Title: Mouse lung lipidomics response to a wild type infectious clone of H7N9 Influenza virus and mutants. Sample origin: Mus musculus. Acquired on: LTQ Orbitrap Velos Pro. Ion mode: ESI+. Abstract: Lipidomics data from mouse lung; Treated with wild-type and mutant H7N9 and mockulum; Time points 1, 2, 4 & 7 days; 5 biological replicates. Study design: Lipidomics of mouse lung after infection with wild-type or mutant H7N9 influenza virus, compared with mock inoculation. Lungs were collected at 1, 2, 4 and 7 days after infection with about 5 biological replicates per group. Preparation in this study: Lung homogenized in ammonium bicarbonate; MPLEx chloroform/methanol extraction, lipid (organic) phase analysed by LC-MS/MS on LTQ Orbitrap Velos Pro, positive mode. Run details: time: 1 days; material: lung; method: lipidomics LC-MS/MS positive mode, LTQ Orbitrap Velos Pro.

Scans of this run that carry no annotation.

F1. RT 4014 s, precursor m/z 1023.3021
1006.100[100]
1005.266[95]
960.329[37]
966.190[32]
938.529[24]
806.795[20]
807.835[20]
341.848[19]
769.885[19]
923.233[18]
705.678[18]
978.211[17]
929.048[16]
711.686[16]
964.974[14]
447.358[14]
390.211[13]
664.629[13]
389.432[13]
774.398[12]
547.467[12]
265.202[11]

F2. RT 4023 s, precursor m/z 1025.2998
1008.009[100]
1007.031[76]
990.234[51]
995.601[43]
967.775[41]
964.083[33]
837.844[28]
496.456[27]
926.865[26]
770.740[25]
343.156[25]
779.634[25]
988.830[23]
836.993[23]
1006.158[22]
966.021[22]
924.930[21]
938.047[20]
685.542[20]
869.950[19]
1005.074[18]
415.298[18]

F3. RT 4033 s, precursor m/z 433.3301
275.063[100]
289.091[90]
141.047[64]
127.071[53]
320.898[39]
85.105[31]
322.881[26]
293.103[23]
307.162[21]
148.939[19]
415.343[15]
99.094[14]
211.032[5]
208.995[4]

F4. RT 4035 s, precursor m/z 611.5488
356.070[100]
355.069[70]
285.010[44]
221.084[38]
149.045[27]
286.010[23]
285.221[23]
357.068[20]
299.061[17]
300.062[15]
281.050[14]
222.085[13]
283.263[12]
282.049[12]
239.094[11]
400.982[10]
419.995[9]
416.037[9]
401.987[8]
269.977[8]
267.212[7]
267.000[7]

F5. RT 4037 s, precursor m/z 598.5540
580.584[100]
581.511[98]
535.517[51]
553.386[42]
540.380[27]
319.291[24]
563.585[24]
538.368[22]
554.733[19]
539.380[17]
366.336[14]
552.331[14]
295.350[13]
468.912[12]
263.212[12]
536.444[11]
522.599[11]
481.317[11]
409.228[11]
541.325[11]
525.429[10]
507.537[10]

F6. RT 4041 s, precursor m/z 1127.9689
1110.074[100]
1111.063[30]
1109.266[21]
1068.050[21]
1092.170[20]
1069.955[16]
998.006[14]
1093.138[14]
1069.006[13]
838.815[13]
954.032[11]
965.946[11]
1028.049[11]
1011.101[10]
837.867[10]
1071.104[10]
1042.996[10]
711.866[10]
839.811[10]
1064.807[9]
1040.158[9]
760.309[9]

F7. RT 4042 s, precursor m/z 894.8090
184.073[100]
599.497[6]
95.086[5]
597.481[5]
109.101[5]

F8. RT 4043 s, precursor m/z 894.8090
877.807[100]
621.597[39]
877.050[31]
597.497[30]
599.560[25]
639.532[25]
620.575[23]
579.667[20]
578.607[17]
593.574[17]
577.571[16]
595.567[15]
598.543[15]
809.770[14]
601.598[14]
596.597[13]
600.576[11]
859.881[11]
613.545[10]
594.599[9]
836.731[9]
615.541[9]

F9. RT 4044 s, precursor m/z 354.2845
103.076[100]
175.065[71]
337.250[30]
336.380[7]

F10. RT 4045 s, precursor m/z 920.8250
619.583[100]
577.589[85]
835.764[72]
593.640[49]
902.880[38]
838.859[27]
875.981[23]
603.624[22]
575.634[15]
639.581[15]
592.627[12]
618.682[11]
591.624[11]
857.936[10]
641.608[10]
903.865[10]
605.613[9]
621.656[9]
604.581[9]
860.759[7]
576.593[7]
620.706[7]

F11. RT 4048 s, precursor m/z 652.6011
634.573[100]
635.524[78]
607.604[56]
311.345[53]
297.246[32]
589.625[29]
592.598[16]
596.330[14]
368.425[13]
593.707[10]
535.502[10]
616.623[9]
578.501[9]
617.550[9]
283.226[8]
571.651[8]
536.556[7]
579.535[6]
606.897[6]
552.949[6]
482.351[6]
410.465[6]

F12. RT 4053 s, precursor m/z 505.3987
487.470[100]
460.397[28]
445.380[23]
446.958[21]
283.047[17]
417.268[14]
469.527[14]
459.505[13]
488.400[10]
281.129[9]
431.436[8]
442.360[7]
365.392[7]
448.718[7]
429.382[6]
267.299[5]
335.280[5]
496.922[5]
282.136[5]
463.524[5]
497.687[5]
169.170[5]

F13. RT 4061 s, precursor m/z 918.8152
901.836[100]
619.601[67]
617.563[64]
577.644[41]
873.731[33]
603.667[25]
591.545[23]
597.567[22]
900.828[19]
623.629[14]
621.566[14]
589.575[10]
883.819[9]
599.672[9]
571.537[9]
595.639[8]
625.648[8]
647.601[7]
573.652[7]
756.754[7]
601.639[6]
618.531[5]

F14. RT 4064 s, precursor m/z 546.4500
447.374[100]
529.453[26]
528.620[22]
448.273[5]
527.697[4]
483.440[4]

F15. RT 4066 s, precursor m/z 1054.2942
149.045[100]
299.062[89]
221.084[79]
281.051[71]
225.043[70]
285.010[66]
359.028[58]
355.070[46]
341.018[38]
239.095[38]
344.976[32]
400.984[20]
167.055[18]
266.999[15]
415.036[11]
324.986[10]
326.965[10]
418.996[9]
147.066[8]
207.032[8]
209.011[8]
283.030[7]

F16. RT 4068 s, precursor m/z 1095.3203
1078.140[100]
1079.104[58]
1036.051[27]
1060.245[21]
1034.975[16]
1008.083[14]
1080.043[13]
980.240[13]
1038.128[12]
1034.169[10]
883.880[8]
1061.243[8]
922.730[7]
1037.099[6]
984.052[6]
923.851[6]
604.654[6]
938.774[6]
977.982[6]
841.829[6]
811.728[6]
1024.230[6]

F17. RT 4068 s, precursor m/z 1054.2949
149.045[100]
221.084[98]
355.070[98]
299.062[85]
281.052[70]
225.043[60]
359.029[52]
341.018[44]
357.068[43]
239.094[41]
356.069[36]
285.009[32]
415.037[28]
222.085[26]
167.055[23]
360.030[23]
301.059[22]
300.061[22]
417.037[18]
282.054[18]
416.037[15]
283.048[14]

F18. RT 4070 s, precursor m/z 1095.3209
1077.029[100]
1078.153[94]
1036.006[68]
1050.998[46]
1059.915[39]
812.703[29]
838.831[27]
984.451[24]
837.646[24]
1052.035[23]
456.408[23]
512.575[19]
912.175[18]
1079.143[16]
803.696[16]
759.596[15]
510.510[15]
1033.174[15]
824.670[15]
952.304[14]
1034.908[14]
513.535[13]

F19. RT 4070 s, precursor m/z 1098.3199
1080.031[100]
1081.043[53]
1040.915[41]
835.604[36]
1039.025[33]
1062.883[32]
487.535[22]
484.387[21]
1023.143[20]
814.785[20]
1082.030[19]
996.995[18]
912.206[17]
1046.331[17]
488.552[17]
713.670[16]
918.251[16]
501.327[16]
361.331[16]
1022.078[16]
1068.670[15]
766.681[15]

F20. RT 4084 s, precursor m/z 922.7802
837.740[100]
904.922[17]
905.842[14]
575.650[12]
576.570[9]
577.522[7]
620.689[6]
877.869[6]

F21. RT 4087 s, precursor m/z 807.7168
184.073[100]
210.112[22]
624.564[17]
185.077[12]
100.112[5]
95.085[4]
109.101[4]

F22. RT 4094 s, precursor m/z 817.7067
184.001[100]
799.805[20]
185.018[16]
798.796[9]
800.827[8]
550.550[6]
496.490[5]

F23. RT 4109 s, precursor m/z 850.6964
850.705[100]
569.573[41]
595.587[41]
621.592[17]
596.556[17]
570.559[17]
622.579[8]
567.584[5]
623.589[5]
547.596[3]
573.595[3]
568.589[2]
624.596[2]

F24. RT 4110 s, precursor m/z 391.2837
149.002[100]
279.149[100]
113.080[42]
166.987[22]
261.012[21]
373.333[10]

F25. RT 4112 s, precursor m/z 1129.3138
221.084[100]
149.045[94]
355.069[90]
359.027[74]
225.042[72]
299.061[62]
281.051[62]
239.094[47]
341.017[42]
285.009[42]
360.029[30]
357.067[29]
356.070[26]
361.025[21]
300.061[20]
222.084[20]
342.020[19]
282.052[17]
400.982[17]
167.056[17]
301.059[16]
415.038[15]

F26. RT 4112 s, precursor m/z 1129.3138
221.084[100]
355.069[99]
149.045[82]
299.062[78]
359.028[69]
225.043[62]
281.050[47]
285.009[47]
341.017[45]
239.094[45]
356.070[43]
360.028[29]
300.061[26]
415.036[25]
342.018[19]
222.084[19]
282.051[19]
344.975[17]
429.089[15]
400.982[14]
167.055[13]
226.043[12]

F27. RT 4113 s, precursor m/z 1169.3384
1152.220[100]
1109.903[19]
1125.315[16]
1153.123[15]
939.957[15]
1085.831[12]
617.012[11]
1079.095[11]
837.847[10]
737.991[9]
1100.226[9]
529.632[8]
1107.435[8]
998.127[7]
277.065[7]
1134.164[7]
1081.603[7]
1063.986[7]
615.460[7]
564.405[7]
1066.182[7]
1135.160[7]

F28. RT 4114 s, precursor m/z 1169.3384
1151.191[100]
1152.220[60]
1109.122[44]
1110.163[26]
1111.062[25]
1106.194[23]
899.929[20]
1133.459[20]
1124.496[14]
1112.059[12]
571.463[12]
1123.123[12]
1095.369[11]
547.606[10]
1052.276[10]
542.584[10]
1134.498[9]
1034.077[8]
1028.028[8]
1150.154[7]
897.891[7]
686.999[7]

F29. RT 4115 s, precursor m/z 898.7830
184.073[100]
319.225[99]
597.484[92]
99.967[83]
577.525[80]
621.485[77]
714.821[77]
643.457[75]
502.397[74]
855.785[72]
106.848[71]
379.173[70]
275.195[64]
413.754[64]
309.772[64]
163.808[61]
414.005[60]
126.090[57]
98.956[53]

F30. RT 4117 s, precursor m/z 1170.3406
1155.253[100]
919.664[60]
1112.110[51]
1154.215[47]
1141.380[43]
887.588[38]
1114.384[35]
1128.193[34]
913.933[33]
1074.228[32]
1129.001[32]
1026.782[31]
1113.011[31]
1051.054[29]
1110.228[29]
921.709[27]
818.853[27]
1045.617[27]
1097.152[26]
1085.145[26]
791.931[25]
869.335[24]

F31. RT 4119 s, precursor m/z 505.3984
487.377[100]
283.022[22]
488.308[18]
447.187[17]
460.422[15]
281.081[14]
417.231[13]
445.378[11]
459.663[10]
448.295[7]
469.405[6]
343.103[6]
496.984[6]
431.321[6]
221.194[6]
401.340[5]
153.088[5]
461.421[5]
405.397[5]
282.083[5]
253.177[5]
222.014[4]

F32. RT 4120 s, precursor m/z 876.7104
595.625[100]
621.608[72]
596.575[36]
622.575[28]
573.619[8]
597.587[7]
593.643[7]
599.638[6]

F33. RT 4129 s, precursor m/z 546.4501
447.338[100]
529.397[44]
528.583[40]
285.256[14]
317.242[9]
527.469[9]
318.228[8]
483.404[5]
337.309[4]
501.281[4]
286.341[4]

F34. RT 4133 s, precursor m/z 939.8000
921.885[100]
879.815[32]
659.627[20]
657.534[14]
880.881[11]
895.861[8]
683.622[8]
894.702[8]
922.924[8]
904.000[8]
881.876[8]
641.380[7]
851.733[7]
623.686[7]
876.671[7]
809.825[5]
600.660[5]
697.754[4]

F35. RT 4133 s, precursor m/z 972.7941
955.872[100]
675.594[25]
599.562[25]
626.568[24]
627.574[24]
625.570[19]
651.582[14]
649.573[13]
650.616[11]
955.230[7]
673.576[6]
937.848[6]
339.250[5]

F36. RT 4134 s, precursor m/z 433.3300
275.093[100]
289.095[85]
127.058[54]
141.042[54]
320.897[30]
85.089[28]
293.146[25]
322.919[23]
307.142[22]
148.967[15]
415.351[15]
99.045[11]
416.363[5]
318.998[4]

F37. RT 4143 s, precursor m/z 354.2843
103.072[100]
175.070[71]
337.232[33]
336.409[6]

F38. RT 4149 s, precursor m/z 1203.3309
221.084[100]
149.045[96]
299.061[82]
355.069[77]
225.042[72]
359.028[70]
281.051[62]
341.017[50]
239.095[40]
285.009[40]
356.070[30]
415.036[27]
300.061[25]
360.027[23]
167.055[20]
222.084[18]
429.086[17]
282.051[16]
342.017[16]
400.983[15]
344.975[15]
226.043[14]

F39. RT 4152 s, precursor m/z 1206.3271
429.071[100]
431.156[91]
355.154[83]
430.082[71]
356.091[60]
357.123[55]
281.079[53]
505.145[52]
432.088[43]
340.954[43]
343.054[36]
506.163[35]
504.155[34]
283.080[28]
282.075[28]
503.173[25]
1189.223[23]
1172.855[19]
358.017[18]
342.060[17]
326.015[16]
507.200[14]

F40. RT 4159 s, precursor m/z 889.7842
872.780[100]
609.620[59]
621.634[41]
829.707[37]
871.736[36]
607.570[24]
611.578[21]
573.588[20]
590.594[19]
549.474[19]
854.951[18]
618.641[17]
575.613[15]
592.677[12]
633.388[12]
610.596[12]
589.637[12]
576.579[12]
619.553[11]
831.020[11]
623.364[10]
616.760[10]

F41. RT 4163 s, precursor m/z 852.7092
597.609[100]
595.598[86]
571.603[78]
569.606[54]
623.631[50]
598.598[42]
596.600[36]
572.595[32]
570.605[22]
624.600[22]
575.648[9]
549.625[9]
573.620[7]
547.583[4]
601.641[4]

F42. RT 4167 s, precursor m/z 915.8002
898.872[100]
898.079[44]
855.797[28]
616.616[19]
601.683[17]
575.582[15]
897.295[11]
856.997[10]
615.519[10]
618.676[10]
880.894[9]
602.754[9]
573.606[8]
659.565[8]
658.468[8]
633.568[8]
469.449[6]
879.977[6]
857.828[6]
661.712[5]
870.990[5]
603.573[5]

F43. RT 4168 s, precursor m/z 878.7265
597.625[100]
623.622[50]
621.629[48]
595.632[45]
598.606[40]
624.603[20]
622.611[19]
596.630[17]
575.673[8]
599.661[5]
601.661[4]

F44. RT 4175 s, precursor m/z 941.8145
924.005[100]
883.035[28]
906.111[25]
685.699[21]
923.323[19]
882.248[15]
924.876[12]
881.531[11]
601.617[11]
661.669[10]
899.994[10]
575.524[9]
659.571[8]
896.150[8]
717.332[8]
626.533[8]
671.642[7]
427.310[6]
602.713[6]
658.637[6]
879.846[6]
907.009[6]

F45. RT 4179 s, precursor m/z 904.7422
623.609[100]
621.632[67]
624.576[33]
622.630[21]
601.666[8]
599.656[5]
625.588[4]

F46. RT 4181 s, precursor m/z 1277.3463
429.084[100]
355.034[97]
430.154[50]
503.209[42]
340.979[40]
356.127[38]
431.128[37]
357.063[37]
504.146[33]
281.073[31]
505.121[24]
326.983[19]
281.955[19]
324.992[15]
266.994[15]
1245.237[14]
1261.245[14]
343.059[14]
283.025[13]
1260.213[11]
415.100[11]
341.983[10]

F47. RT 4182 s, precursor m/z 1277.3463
355.029[100]
429.055[73]
503.105[56]
281.090[44]
430.089[39]
356.086[38]
341.015[38]
504.235[27]
577.156[13]
1244.301[13]
282.052[12]
324.971[11]
342.072[11]
415.132[11]
1243.383[8]
267.064[8]
1260.501[7]
578.172[6]
652.044[5]
326.975[5]
725.181[4]

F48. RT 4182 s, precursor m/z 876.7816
859.818[100]
578.550[24]
579.545[22]
577.553[21]
602.532[21]
597.528[20]
603.554[18]
621.524[16]
601.554[14]
576.574[14]
575.536[9]
580.538[9]
841.854[8]
599.541[7]
595.579[5]
600.564[5]
604.642[5]
858.860[4]

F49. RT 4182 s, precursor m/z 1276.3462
355.045[100]
429.099[98]
503.096[72]
280.985[46]
340.968[39]
325.029[12]
577.038[10]
415.116[10]
266.952[10]
326.919[8]
1243.267[8]
1276.337[7]
1242.592[7]
1259.424[6]
295.055[6]
265.040[5]
369.147[4]

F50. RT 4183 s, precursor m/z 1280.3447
355.056[100]
429.104[89]
431.113[78]
357.033[78]
430.099[70]
356.068[66]
340.998[57]
505.157[57]
504.180[43]
281.068[43]
503.101[41]
697.715[31]
358.127[29]
342.953[27]
1263.445[26]
432.119[26]
342.051[24]
1247.529[21]
283.102[19]
506.183[17]
324.891[17]
326.995[17]

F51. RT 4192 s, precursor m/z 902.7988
885.864[100]
645.533[27]
603.589[23]
602.596[21]
646.552[20]
623.536[20]
605.623[18]
621.557[17]
604.584[16]
573.596[14]
884.840[14]
601.581[13]
647.587[9]
574.536[9]
625.608[8]
606.631[7]
600.587[6]
867.837[5]
351.246[4]
628.673[4]

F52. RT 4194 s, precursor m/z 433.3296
275.101[100]
289.142[100]
141.080[71]
127.044[64]
320.944[34]
307.190[32]
85.099[31]
293.181[25]
322.919[24]
149.014[19]
415.359[16]
99.058[14]
288.137[7]
318.966[5]
416.273[4]

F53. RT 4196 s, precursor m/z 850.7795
577.599[100]
551.553[92]
550.575[83]
579.574[69]
576.605[69]
578.587[63]
833.810[40]
549.582[29]
605.606[26]
575.583[20]
604.623[19]
552.516[10]
553.639[6]
603.623[5]

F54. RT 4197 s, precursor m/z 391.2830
148.998[100]
279.151[99]
113.089[33]
167.024[21]
261.142[19]
373.315[11]

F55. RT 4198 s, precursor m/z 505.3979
487.481[100]
488.326[24]
447.182[16]
460.418[14]
283.225[12]
469.670[11]
281.179[11]
445.370[10]
486.549[8]
417.354[6]
442.281[6]
365.409[6]
429.405[5]
282.143[5]
279.288[5]
463.488[5]
347.361[5]
253.254[5]
150.950[4]
375.359[4]
406.491[4]

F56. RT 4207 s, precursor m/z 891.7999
592.532[100]
874.844[86]
591.462[55]
620.618[52]
856.813[48]
618.582[43]
575.605[36]
611.570[33]
576.609[31]
578.661[28]
604.698[27]
873.905[24]
617.581[20]
621.614[19]
619.711[18]
623.628[16]
594.677[15]
552.632[14]
577.649[14]
609.609[13]
574.500[12]
549.551[11]

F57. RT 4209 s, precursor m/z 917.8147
900.837[100]
618.566[92]
899.772[46]
617.642[45]
602.656[40]
882.897[34]
857.841[31]
604.734[27]
601.565[25]
576.614[22]
637.609[22]
603.746[21]
575.698[19]
620.632[17]
577.668[16]
599.559[15]
600.594[13]
578.693[12]
661.645[12]
590.616[11]
635.516[11]
647.605[9]

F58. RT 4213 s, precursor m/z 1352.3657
355.105[100]
429.126[84]
430.147[74]
431.031[58]
341.029[50]
357.012[44]
356.011[40]
503.166[34]
505.047[28]
504.099[27]
281.021[26]
1320.109[23]
341.999[22]
326.975[21]
324.961[14]
1335.125[14]
282.060[13]
342.996[13]
327.894[12]
431.983[11]
506.166[10]
325.983[9]

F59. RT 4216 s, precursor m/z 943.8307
925.879[100]
687.678[35]
645.672[29]
661.584[24]
602.556[23]
578.572[22]
883.757[21]
926.994[19]
869.572[15]
884.804[15]
855.846[15]
601.770[14]
576.648[14]
615.908[14]
348.310[13]
679.800[11]
614.652[11]
629.734[10]
880.455[10]
898.950[10]
425.396[10]
753.311[10]

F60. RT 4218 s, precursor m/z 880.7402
623.604[100]
597.584[100]
599.575[68]
624.593[59]
598.588[57]
600.592[40]
625.609[15]
601.619[8]
575.611[8]
626.597[8]
577.615[7]
576.685[6]
602.632[5]
578.596[4]

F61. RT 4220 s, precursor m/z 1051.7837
1034.136[100]
1033.289[67]
1035.027[24]
992.092[22]
994.167[19]
964.046[15]
990.148[13]
963.002[11]
1016.122[11]
1007.802[10]
905.888[10]
936.125[8]
978.060[8]
788.930[8]
1006.052[8]
911.924[8]
924.257[8]
1024.183[7]
870.961[7]
588.711[6]
737.865[6]
706.824[6]

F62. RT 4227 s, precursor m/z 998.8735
981.002[100]
981.895[23]
939.069[13]
911.113[12]
679.554[9]
967.080[6]
940.104[5]
794.775[5]
858.822[5]
603.625[5]
881.849[4]
647.568[4]
935.985[4]
919.072[4]

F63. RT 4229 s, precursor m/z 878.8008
861.827[100]
604.592[74]
579.553[65]
578.549[64]
605.592[53]
577.548[43]
603.558[42]
580.568[40]
623.523[28]
581.556[24]
576.549[23]
597.515[19]
602.574[17]
843.805[16]
599.505[14]
860.834[9]
606.577[9]
575.519[7]
607.612[6]
601.765[5]
